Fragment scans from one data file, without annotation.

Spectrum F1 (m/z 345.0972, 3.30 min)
|mz|Intensity (%)|
|:---|:---|
|345.097|100|

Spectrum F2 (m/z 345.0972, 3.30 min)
|mz|Intensity (%)|
|:---|:---|
|107.049|26|
|109.028|33|
|111.044|36|
|117.069|37|
|121.028|36|
|151.039|100|
|163.042|27|
|167.034|45|
|169.065|26|
|171.045|27|
|175.076|36|
|199.039|26|
|200.046|36|
|203.071|44|
|204.073|30|
|213.055|27|
|216.042|53|
|217.050|27|
